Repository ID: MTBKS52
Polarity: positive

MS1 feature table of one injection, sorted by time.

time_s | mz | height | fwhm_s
880 | 142.989 | 2.0e1 | 3
880 | 524.480 | 1.8e1 | 4
880 | 580.170 | 1.5e1 | 3
880 | 660.233 | 5.5e1 | 4
880 | 617.377 | 3.5e1 | 9
880 | 589.198 | 2.1e1 | 3
880 | 576.513 | 2.1e1 | 6
880 | 492.424 | 1.7e1 | 6
881 | 302.961 | 4.7e1 | 8
881 | 673.386 | 2.5e1 | 4
881 | 101.075 | 2.4e1 | 13
881 | 600.370 | 1.9e1 | 9
881 | 1024.386 | 1.7e1 | 9
881 | 457.194 | 1.5e1 | 4
881 | 726.412 | 8.1e1 | 6
881 | 633.369 | 2.8e1 | 7
881 | 536.475 | 2.6e1 | 5
881 | 705.330 | 1.8e1 | 2
881 | 538.498 | 1.6e1 | 6
882 | 691.384 | 2.1e1 | 5
882 | 726.421 | 7.2e1 | 11
882 | 530.355 | 6.4e1 | 4
882 | 468.246 | 2.1e1 | 3
882 | 632.561 | 1.9e1 | 6
882 | 562.490 | 1.8e1 | 3
882 | 521.455 | 1.4e1 | 6
883 | 506.218 | 5.7e1 | 7
883 | 967.462 | 3.7e1 | 11
883 | 182.956 | 3.3e1 | 5
883 | 1023.395 | 3.1e1 | 3
883 | 510.464 | 2.2e1 | 10
883 | 622.569 | 2.0e1 | 7
883 | 470.444 | 1.8e1 | 5
883 | 592.546 | 2.3e1 | 6
883 | 552.511 | 2.0e1 | 3
883 | 284.897 | 2.0e1 | 4
884 | 673.371 | 2.8e1 | 3
884 | 482.431 | 2.5e1 | 10
884 | 239.229 | 1.6e1 | 4
884 | 302.965 | 5.5e1 | 6
884 | 606.540 | 2.2e1 | 5
884 | 518.427 | 1.8e1 | 2
885 | 580.542 | 2.8e1 | 6
885 | 580.156 | 2.0e1 | 3
885 | 454.408 | 1.5e1 | 7
885 | 969.489 | 2.5e1 | 7
885 | 466.402 | 2.1e1 | 4
886 | 485.255 | 6.5e1 | 7
886 | 616.532 | 1.7e1 | 8
886 | 767.391 | 3.7e1 | 18
886 | 727.422 | 3.2e1 | 7
886 | 534.457 | 2.0e1 | 6
886 | 337.249 | 1.9e1 | 6
886 | 548.465 | 1.8e1 | 4
887 | 140.999 | 4.3e1 | 5
887 | 673.381 | 3.5e1 | 6
887 | 604.546 | 1.8e1 | 5
887 | 158.962 | 1.4e1 | 3
887 | 543.163 | 5.3e1 | 5
887 | 648.586 | 2.3e1 | 9
887 | 630.552 | 1.4e1 | 4
888 | 184.986 | 7.0e1 | 5
888 | 142.989 | 2.5e1 | 4
888 | 564.510 | 2.3e1 | 7
888 | 182.189 | 1.6e1 | 7
888 | 542.171 | 3.8e1 | 4
888 | 186.976 | 3.4e1 | 8
888 | 574.489 | 1.8e1 | 6
888 | 290.602 | 1.8e1 | 4
889 | 970.467 | 1.6e1 | 9
889 | 686.096 | 1.6e1 | 4
889 | 685.087 | 1.6e1 | 5
889 | 291.597 | 2.6e1 | 5
889 | 223.983 | 2.5e1 | 7
890 | 543.157 | 5.9e1 | 3
890 | 182.958 | 4.5e1 | 4
890 | 609.564 | 1.9e1 | 12
890 | 453.756 | 1.6e1 | 5
890 | 449.233 | 6.7e1 | 21
890 | 969.468 | 3.1e1 | 7
891 | 352.161 | 8.0e1 | 3
891 | 496.452 | 3.5e1 | 10
891 | 142.993 | 2.2e1 | 3
891 | 542.163 | 4.5e1 | 4
891 | 562.495 | 2.8e1 | 6
891 | 223.989 | 2.4e1 | 3
891 | 582.540 | 2.4e1 | 4
891 | 590.524 | 2.2e1 | 6
891 | 599.357 | 1.5e1 | 2
891 | 498.459 | 1.4e1 | 6
892 | 302.962 | 8.4e1 | 22
892 | 687.073 | 3.0e1 | 12
892 | 682.110 | 2.9e1 | 4
892 | 538.489 | 2.8e1 | 11
892 | 576.502 | 2.5e1 | 4
892 | 632.551 | 2.2e1 | 6
892 | 617.370 | 1.9e1 | 7
892 | 636.580 | 3.0e1 | 4
892 | 506.436 | 2.4e1 | 3
892 | 647.570 | 1.7e1 | 5
